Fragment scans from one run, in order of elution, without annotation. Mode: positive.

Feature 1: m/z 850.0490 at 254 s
809.9879:4 808.9976:23 808.0040:100 807.7502:4 715.0712:3 694.6808:3 676.0287:4 675.9766:5 655.9892:3 563.9769:7 480.0139:4 309.1813:3 299.9263:5 289.9622:4 238.9561:4 236.9614:6 227.9169:4 166.9517:4

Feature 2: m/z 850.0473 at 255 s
850.0593:12 808.9996:18 808.0021:100 807.9200:7 694.9824:5 675.9816:9 652.6202:5 543.9641:6 536.8997:5 359.9472:5 348.9714:6 340.9133:4 335.0714:5 299.9255:6 261.9696:4 188.9805:4 175.9904:4 82.9467:6

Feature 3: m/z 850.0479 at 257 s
850.0547:18 810.0070:4 809.0013:18 807.9998:100 675.9843:6 543.9631:6 532.8322:4 486.9987:4 457.9392:4 451.9522:4 431.9453:7 359.9395:5 324.9210:4 319.9344:5 317.9391:5 250.9157:4 248.9171:6 245.9373:9

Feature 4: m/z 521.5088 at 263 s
510.5050:16 509.4893:24 507.4861:31 498.4968:100 487.1796:15 468.9610:19 439.0117:15 424.0562:18 400.9368:15 374.8564:15 349.8695:17 301.2224:19 271.0287:17 253.1926:15 234.1390:15 221.9943:17 198.8677:15 177.0159:17

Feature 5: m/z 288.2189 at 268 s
288.2181:100 265.1626:5 265.0732:11 247.0630:9 229.1437:7 227.0172:6 215.0620:7 202.1088:15 168.9226:6 140.0425:6 137.9953:6 132.8895:6 124.0838:8 111.0850:6 89.0581:5 85.0298:35 83.0870:6 81.0732:9

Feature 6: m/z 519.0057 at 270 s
508.0042:16 507.5067:29 498.4962:100 480.4789:14 479.8859:17 452.1698:12 421.0099:12 419.9640:15 402.9791:14 392.9007:13 389.0240:16 377.9021:14 324.8737:15 321.9037:17 239.2245:12 227.1331:16 216.9993:15 80.9485:14

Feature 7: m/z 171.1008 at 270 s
171.1001:100 162.0071:8 159.0286:11 157.0719:9 153.0870:29 152.9493:8 150.0101:11 149.9415:10 148.0625:10 147.9471:11 131.9502:12 131.9301:12 128.9546:9 106.0185:10 105.0011:9 93.9545:12 90.9093:11 76.9283:12

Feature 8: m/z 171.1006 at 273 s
171.1007:100 166.9472:7 164.9991:7 160.0532:9 152.9646:10 151.0718:10 149.9437:9 147.0019:6 131.9316:5 129.0552:7 125.0953:7 110.0426:7 109.0982:5 101.0589:7 90.9578:6 89.9993:9 82.0360:8

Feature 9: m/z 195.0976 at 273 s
195.0951:99 191.0238:50 185.1035:48 174.0540:43 172.9609:37 170.9545:47 159.1143:83 152.0706:47 151.1028:33 138.0690:43 136.9609:43 135.0437:100 135.0057:36 134.8875:46 117.0679:41 113.9431:36 107.0511:88 79.0561:48

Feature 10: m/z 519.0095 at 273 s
516.5071:17 507.5012:100 498.4890:72 497.0363:12 476.9203:12 475.9014:12 451.5007:26 407.8763:12 399.0154:13 357.2389:11 354.1762:13 352.9557:14 351.3995:11 348.9727:13 336.1452:11 320.0595:14 290.9660:12 216.8381:13

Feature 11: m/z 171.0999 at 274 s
171.0996:100 165.0065:11 157.0198:9 155.1082:14 154.9439:8 153.0790:8 150.0199:10 147.9911:8 146.9603:20 118.0087:11 113.9408:11 111.0476:9 110.1072:11 109.9618:9 109.0989:7 90.9033:8 88.0269:7 84.0506:15

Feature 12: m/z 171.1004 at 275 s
171.1017:100 162.0090:5 158.9919:7 157.0714:5 155.1055:5 149.9443:6 148.9904:5 146.0559:6 143.0814:5 132.0039:5 129.9362:5 126.9348:4 125.9828:4 115.9870:6 111.1135:5 95.0851:5 88.9525:4 84.9576:5

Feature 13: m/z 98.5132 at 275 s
96.0097:62 88.0245:10 88.0051:23 87.0061:100 85.0221:7 82.9953:15 82.9734:10

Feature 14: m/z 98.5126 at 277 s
96.0105:74 88.0038:16 87.0040:100 86.0056:7 85.0239:24 77.9982:21 77.0043:9

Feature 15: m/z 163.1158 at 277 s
163.1175:100 146.1100:25 145.1060:29 145.0677:45 140.0621:34 140.0394:49 137.0580:68 127.0924:23 125.9697:26 116.9960:40 116.0334:34 115.0565:25 106.0357:29 101.0332:35 95.0041:34 94.8615:34 84.9594:39 76.9973:26

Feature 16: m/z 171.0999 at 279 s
171.1003:100 167.9356:8 157.0741:10 154.9635:4 148.0673:9 148.0384:9 143.0052:7 139.0071:9 129.0697:12 128.9875:9 127.9496:3 114.1264:6 114.0940:5

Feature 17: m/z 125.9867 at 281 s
125.9885:5 124.0332:8 115.9985:4 111.9936:10 103.0053:6 100.9917:8 94.0629:8 84.9604:100 81.0722:7

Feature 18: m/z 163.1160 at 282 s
163.1186:100 149.0668:46 145.1103:13 140.0605:8 139.0025:23 137.0586:25 134.9834:31 132.0264:16 127.0970:45 123.0432:19 121.0713:17 116.0350:25 107.0367:33 93.0370:24 85.1032:38 84.9614:31

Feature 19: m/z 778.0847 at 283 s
760.2554:16 754.0427:13 736.0444:49 715.2464:18 693.9926:100 685.3890:17 647.5159:16 606.7512:13 603.1592:14 561.9753:26 435.1755:17 362.9425:15 317.9413:20 297.9297:30 274.9730:15 261.1111:17 245.9395:15 243.9425:41

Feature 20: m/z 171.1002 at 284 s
171.0993:100 157.0743:6 150.0111:10 148.9764:4 148.0670:6 147.0044:3 139.0587:5 134.0745:4 131.9350:15 125.9586:3 125.0989:14 124.9953:4 116.0046:5 112.0856:4 111.0824:5 99.0829:5 88.9034:6 84.9602:5

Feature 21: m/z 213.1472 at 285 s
213.1468:100 195.1190:6 191.1487:6 187.9749:6 176.9310:6 173.9628:7 173.1114:8 169.0856:6 158.0501:10 149.9438:9 127.0067:6 125.9884:5 116.9605:6 113.0138:5 107.0870:5 93.0620:6 85.0656:6 84.9597:6

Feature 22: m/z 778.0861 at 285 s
778.0905:41 736.0475:82 695.0121:19 693.9873:100 581.9865:16 565.9401:16 449.9517:16 409.9375:16 385.0931:17 350.1494:22 338.9654:17 317.0253:17 271.8218:18 243.9409:17 239.9397:20 236.9677:17 225.9336:17 198.8996:16

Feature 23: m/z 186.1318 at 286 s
181.1326:26 175.0652:25 164.0649:17 163.1176:100 163.0508:22 158.0144:15 153.9850:19 146.1051:14 140.9879:15 130.0606:14 128.9490:19 128.0523:16 127.0944:65 114.9572:15 102.9473:16 99.0638:26 84.9598:90 75.0270:14

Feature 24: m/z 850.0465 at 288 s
850.0571:12 810.0111:5 809.0070:20 807.9993:100 807.9148:6 807.7007:4 695.9786:4 693.9888:3 675.9716:10 584.7601:3 431.9565:4 391.9409:5 320.9214:7 319.9372:4 245.9375:11 220.9645:4 191.7928:4 175.9933:4

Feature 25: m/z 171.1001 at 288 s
171.1007:100 167.9636:3 166.9484:5 165.9776:3 165.0911:5 154.0144:5 153.1240:4 153.0225:6 150.0149:6 146.9965:6 126.1036:4 111.0806:5 109.1033:4 106.0231:5 97.0695:6 97.0159:7 88.9550:4

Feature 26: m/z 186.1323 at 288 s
181.9679:10 181.1252:26 172.9539:19 167.0604:11 163.9458:20 163.1164:100 146.9615:10 145.1050:29 145.0175:11 143.9977:19 129.9714:10 127.0964:34 125.0954:10 125.0759:12 123.1193:15 111.0795:12 99.0802:10 84.9542:13

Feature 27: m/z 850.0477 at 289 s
850.0370:16 810.0065:3 809.0143:13 807.9977:100 675.9796:7 655.9712:6 563.9716:6 543.9517:4 342.9224:3 245.9397:4 236.9626:4

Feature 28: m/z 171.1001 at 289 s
171.0998:100 168.0755:8 153.0223:6 152.9559:8 149.0688:6 147.0273:5 139.0623:4 131.0883:4 125.0978:5 124.0854:3 109.1062:9 106.9644:5 106.0207:5 95.0851:5 95.0488:4 94.0782:4 85.0694:7 83.9284:3

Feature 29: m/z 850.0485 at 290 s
850.0577:10 810.0141:4 809.0128:19 808.0039:100 675.9750:4 563.9713:8 523.9473:3 359.9475:3 319.9388:4 299.9247:4 248.9169:3 247.9325:3 245.9338:3 234.9656:3 227.9264:5

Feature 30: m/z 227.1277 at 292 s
227.1275:100 211.0135:10 202.9979:8 191.1803:7 179.0329:9 175.1467:8 162.0072:11 161.9812:7 156.9803:9 153.9799:7 152.9927:8 151.1139:12 149.0958:8 145.9329:6 133.0250:8 110.1040:9 84.9627:16 83.0495:6

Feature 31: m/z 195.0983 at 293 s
178.1202:25 173.0087:38 170.9811:26 165.9820:23 156.0336:21 155.9583:20 153.0728:23 151.0282:20 142.9678:30 138.0658:44 137.0468:21 135.0455:100 135.0072:32 125.0557:29 115.9594:46 114.0180:32 83.9307:22 81.0320:22

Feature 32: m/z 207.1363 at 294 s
207.1378:100 201.0304:10 195.0897:9 184.0838:14 183.0828:9 173.0042:15 164.1220:19 164.0589:10 163.9349:8 153.0908:10 144.0018:13 135.0096:9 124.9908:9 119.0885:9 116.9585:11 113.0412:15 97.0634:9 95.0886:9

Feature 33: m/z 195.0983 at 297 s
195.0956:100 189.0076:12 175.9585:15 165.0515:16 152.9277:16 152.9108:15 139.0755:17 137.0594:19 135.0995:14 135.0427:85 119.0871:15 107.0490:16 98.9780:29

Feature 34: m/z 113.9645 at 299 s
110.9659:100 99.0046:97 98.9759:69 88.0215:97

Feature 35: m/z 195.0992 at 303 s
178.0519:82 176.0564:70 173.1030:72 172.0597:82 170.9458:47 167.0288:80 165.0741:60 164.0793:72 159.0243:55 155.0708:82 153.0764:55 152.9740:100 149.0965:55 145.0428:73 135.0466:57 121.1026:43 106.9632:68 83.0863:47

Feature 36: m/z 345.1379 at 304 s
328.1966:8 317.1487:7 310.1901:10 297.2211:6 272.1092:6 234.0717:5 203.0453:30 202.9229:6 202.0517:7 201.0753:6 201.0471:100 167.0806:9 166.0770:29 165.0693:20 143.0873:8 137.1003:5 102.0652:7 81.0533:7

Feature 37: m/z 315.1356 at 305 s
315.1319:93 303.1880:13 256.1213:17 255.1565:21 243.1116:11 242.0902:16 240.0529:15 227.1162:15 224.1086:11 219.2006:11 210.0986:13 198.9597:11 177.0837:14 174.0906:12 172.9969:15 162.0800:12 139.0085:12 85.0292:100

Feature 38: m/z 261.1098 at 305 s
261.1133:100 239.0523:9 238.0586:9 235.0629:12 219.1969:8 219.0170:18 201.0142:7 199.1365:9 198.8803:8 169.0151:8 165.0934:10 147.1185:9 143.0148:7 142.0907:8 128.0031:7 123.1200:10 94.0738:8 84.9623:8

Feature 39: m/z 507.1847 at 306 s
505.0897:19 502.1735:17 486.1953:12 484.1674:14 483.0870:14 467.1667:22 466.1612:18 443.1362:100 441.1118:11 433.4702:16 374.8769:12 343.1423:14 300.8413:11 227.1411:14 211.9438:13 167.0054:13 154.9349:17 136.9218:28

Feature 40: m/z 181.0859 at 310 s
181.0847:100 177.9919:10 177.9759:10 169.0677:15 163.1353:9 159.9664:13 141.9574:10 140.0019:3 123.0422:24 113.9622:5 84.9587:9

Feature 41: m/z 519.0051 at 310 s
509.4808:16 507.4996:100 505.7367:13 498.4860:58 489.4611:17 482.7686:13 472.4967:13 463.0163:14 459.8739:12 410.9792:14 402.9586:12 392.9241:14 387.1609:13 352.1652:14 347.1770:17 289.1093:12 284.9854:12 248.9668:17

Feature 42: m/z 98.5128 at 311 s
97.0103:14 96.0094:32 92.9562:12 90.9867:16 88.0201:20 87.0053:100 85.0248:19 82.9953:12 80.9822:11 77.9994:38

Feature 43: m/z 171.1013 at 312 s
171.1039:100 154.0083:18 153.0928:13 153.0411:14 149.0156:19 148.0175:26 147.0499:12 138.9833:15 137.9605:12 110.9762:17 109.9582:10 109.0999:15 99.0444:11 93.0698:14

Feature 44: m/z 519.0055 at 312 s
517.0111:20 507.9968:20 507.4935:51 498.4958:100 458.1551:14 451.9584:20 451.4957:33 429.0182:17 408.9677:21 342.1503:16 318.8497:22 288.9129:15 271.2060:19 269.0388:17 262.9711:18 252.8060:14 250.9098:14 229.9185:21

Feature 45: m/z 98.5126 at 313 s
96.0090:23 87.9168:4 87.0041:100 84.9587:12 81.9606:9

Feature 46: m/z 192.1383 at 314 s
192.1374:100 183.0619:10 175.0294:8 168.9519:9 159.0484:14 151.9512:7 151.0185:20 150.1067:8 148.9465:7 135.0489:13 135.0079:7 133.0642:16 130.9600:7 127.0009:8 121.9727:9 119.0494:42 110.0624:9 83.0210:13

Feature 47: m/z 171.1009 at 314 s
171.0997:100 167.9510:12 155.1463:11 152.0694:12 146.9740:15 135.1168:11 133.0496:15 132.9622:12 132.0401:14 125.9882:11 125.9636:16 125.0920:19 115.9666:11 113.0628:16 109.1046:14 108.0439:18 88.9503:12 84.9602:15

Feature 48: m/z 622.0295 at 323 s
622.0303:100 540.0093:10 477.9864:6 455.9937:3 413.9760:5 393.9654:4 373.9704:3 351.9579:4 288.9227:5 285.9584:3 274.9363:3 269.9402:4 247.9274:3 245.9395:3 243.9361:2 205.9836:4 204.9646:3 165.9437:3

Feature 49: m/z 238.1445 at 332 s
209.0427:39 207.0165:31 203.1772:21 179.1278:30 178.1266:100 173.0101:29 170.9930:21 164.0765:30 163.1475:24 161.0217:19 150.0657:25 145.9084:34 139.1006:32 137.0968:20 136.1069:31 135.1264:25 135.0788:28 123.0874:25

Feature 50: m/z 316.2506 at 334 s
316.2505:100 297.0983:7 290.1733:8 279.1112:8 274.8754:7 257.1820:11 244.0013:8 239.2482:8 230.9420:7 185.9947:8 176.9374:8 167.0755:8 155.1497:9 121.1007:7 107.0845:7 97.1052:7 86.0322:7 85.0287:75

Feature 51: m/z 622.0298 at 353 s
622.0317:100 582.9921:3 559.0151:3 558.0110:3 541.0120:3 540.0120:11 477.9960:3 475.9945:4 393.9697:6 325.1238:6 291.9391:3 289.9420:3 287.9468:3 268.9857:2 265.9442:4 254.9375:3 243.9438:3 227.9268:4

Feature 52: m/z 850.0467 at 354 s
850.0524:17 847.4319:4 810.0062:4 809.0081:17 808.0042:100 762.9963:4 695.9913:6 675.9889:9 583.9805:4 563.9675:5 411.9432:3 245.0798:4 244.9270:5 236.9577:3 228.9035:3 184.0803:3 173.0581:3

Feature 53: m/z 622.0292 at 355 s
622.0267:100 558.8085:2 558.0151:4 540.0036:10 455.9816:3 415.9688:2 393.9673:3 351.9564:4 325.1088:3 290.9281:2 289.9436:3 288.9297:2 283.9530:2 254.9244:2 247.9390:2 226.9171:3 225.9299:2 148.0638:2

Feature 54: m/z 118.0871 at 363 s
118.0863:100 115.0198:4 114.0471:4 107.0236:2 106.0215:3 105.0385:15 96.0319:8 87.0057:9 86.0032:3 76.9328:5

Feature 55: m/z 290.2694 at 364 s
290.2726:100 288.2957:14 288.2489:6 273.0587:5 262.8205:9 243.2480:5 242.2485:29 242.2002:5 228.9826:5 227.8695:6 225.0971:6 197.0574:5 174.9132:7 172.9752:6 127.0745:6 118.0855:15 111.0032:5 88.0777:6

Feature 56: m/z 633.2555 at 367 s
633.2518:100 569.7313:26 557.1359:19 513.8881:19 474.0197:22 464.8510:19 445.9475:30 430.1687:23 427.1548:18 413.2025:20 409.1511:29 408.9216:27 385.0397:22 320.1172:18 299.1361:20 267.1186:18 240.0920:19 197.1054:18

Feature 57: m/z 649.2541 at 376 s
649.2483:100 604.9408:12 548.4891:11 530.1939:13 337.8835:12 327.1338:15 326.1268:29 303.2187:12 301.0841:12 300.1516:22 299.1382:80 294.9425:13 271.1472:23 255.1116:13 240.1297:19 211.1285:11 210.0834:12 138.9173:11

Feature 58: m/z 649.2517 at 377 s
649.2510:49 520.7155:9 411.1532:15 326.9694:8 325.1179:10 302.9361:9 300.1408:21 299.1399:100 291.6778:9 283.1544:13 271.1490:18 253.0883:10 252.1035:8 247.1269:9 225.1016:9 212.1165:8 212.0855:15 184.8265:8

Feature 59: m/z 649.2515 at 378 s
649.2590:67 564.9222:11 472.2003:15 428.1666:15 423.1059:10 358.9757:12 337.2083:12 327.1302:26 299.1406:100 297.1261:13 259.1363:13 252.1367:11 240.1240:10 239.1097:13 212.1258:11 211.1340:10 135.0588:11 80.9489:12

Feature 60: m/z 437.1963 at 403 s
437.1924:100 414.9219:10 366.9483:11 363.0312:17 357.2446:11 339.2302:15 327.0996:12 324.0120:13 267.1146:11 259.0244:10 246.9589:9 206.9415:14 196.9913:11 184.1223:14 168.9825:11 140.9053:15 133.0998:14 99.9895:16

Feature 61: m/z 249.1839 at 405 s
249.1837:100 243.0529:15 208.8515:8 207.9334:14 190.0940:12 184.9816:9 182.9692:11 178.9433:10 170.8984:14 157.0177:19 155.0055:9 152.9665:14 130.9987:14 124.0827:10 123.1224:15 123.0847:11 84.9638:13 80.9456:7

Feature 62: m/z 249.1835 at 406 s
249.1854:100 245.0996:14 227.2891:10 227.0870:18 226.9516:10 214.0791:12 205.0789:15 203.9470:11 198.0278:14 179.0668:15 170.9846:12 169.0548:25 149.9892:13 135.0800:9 125.0896:10 107.0873:26 107.0560:14 80.9471:11

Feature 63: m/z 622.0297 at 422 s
622.0294:100 558.0155:5 540.0076:9 477.9902:10 455.9842:4 393.9679:7 351.9586:4 331.9550:5 289.9449:4 287.9471:5 270.9270:4 269.9395:6 248.9169:4 245.9324:4 229.9220:7 227.9268:6 226.9158:6 168.9764:4

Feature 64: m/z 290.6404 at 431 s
271.1565:47 265.1270:74 244.1439:62 240.1002:98 240.0304:47 231.1112:45 211.0679:44 210.9680:42 195.0322:47 190.9942:60 184.0775:100 144.9658:59 143.0483:44 123.0806:43 113.0640:58 112.9900:66 104.1073:51 84.9567:43

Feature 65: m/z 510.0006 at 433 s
507.4993:11 507.2468:11 504.7962:12 487.9643:17 481.0750:17 470.8394:15 407.2822:16 391.7284:12 332.9432:15 322.7426:11 280.8106:13 270.8286:13 230.9017:14 184.0752:100 172.9274:12 143.0869:10 125.0006:14 107.0904:12

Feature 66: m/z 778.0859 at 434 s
778.0808:24 742.3814:17 736.0369:25 720.1329:13 695.0037:15 693.9937:100 665.1640:12 541.9598:13 440.2433:12 284.1601:15 283.1349:13 246.9196:14 215.1434:13 212.9268:13 181.0645:14 159.0942:24 136.0795:15 84.0824:21

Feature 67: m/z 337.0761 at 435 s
337.0787:100 335.2254:28 335.0255:16 331.2062:16 306.0651:22 303.1093:20 297.0063:17 296.9691:16 292.9858:16 292.2063:20 239.0307:23 211.0664:24 181.0919:20 180.0458:16 177.0028:25 148.9901:16 140.9871:25 137.0875:19

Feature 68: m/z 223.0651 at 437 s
216.9778:84 208.0315:43 207.0321:79 206.9752:68 200.9726:38 185.0561:49 182.9596:49 182.1239:22 177.0604:60 159.0669:90 157.9754:54 151.0243:56 140.9892:66 139.9364:44 119.0490:60 90.8630:16 84.9610:100

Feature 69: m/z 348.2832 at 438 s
348.2819:100 330.8549:15 312.2915:13 305.1206:14 302.2031:33 300.9329:15 255.2353:19 229.1121:14 207.8817:14 199.1702:16 179.0726:17 149.0619:15 136.0497:13 131.0016:13 128.0968:17 123.1147:36 102.0913:34 77.0038:13

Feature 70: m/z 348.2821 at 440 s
348.2807:100 341.2006:8 314.1418:10 311.6966:8 303.9537:16 303.2026:8 302.1912:9 259.1667:10 247.0576:10 195.9855:9 183.1448:11 163.1507:9 157.1059:8 153.0699:9 141.0948:8 123.1199:19 102.0919:25 93.0712:8

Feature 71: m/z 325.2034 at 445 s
302.8962:20 280.1498:14 270.1453:17 269.2207:13 269.1450:62 255.3194:19 238.1166:33 237.1118:100 218.9801:14 217.9692:13 210.1228:22 209.1169:91 206.0732:13 191.1025:18 153.0538:27 147.0542:16 101.0614:13 86.0992:13

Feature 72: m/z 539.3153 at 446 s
539.3181:30 507.4969:13 498.4936:26 483.2495:32 424.4768:6 338.2778:6 337.2743:21 240.1039:8 229.9244:8 198.9699:8 184.0746:100 175.9885:8 164.9924:7 157.9956:5 146.9810:39 125.0026:16 119.0858:8 86.0953:8

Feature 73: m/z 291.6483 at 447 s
277.3341:8 255.1289:13 250.1908:26 249.1853:100 240.0984:36 233.1579:12 231.1260:7 228.9772:9 197.0446:13 184.0736:15 172.9545:7 166.9403:9 162.9439:11 161.0965:8 139.0318:7 133.0693:11 112.9923:6 86.0955:7

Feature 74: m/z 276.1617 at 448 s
276.1602:100 274.2761:8 265.0986:4 261.1362:7 260.1262:12 246.1162:11 241.1955:4 221.1031:4 220.0979:6 217.0707:4 202.1261:12 194.8516:3 188.1037:6 186.0895:3 184.0776:5 165.0580:8 149.0255:4 95.0858:3

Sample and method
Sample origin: Homo sapiens
Instrument: maXis 4G
Preparation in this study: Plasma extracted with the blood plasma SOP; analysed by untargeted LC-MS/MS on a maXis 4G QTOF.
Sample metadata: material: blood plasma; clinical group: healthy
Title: Nobel twin study blood plasma
Repository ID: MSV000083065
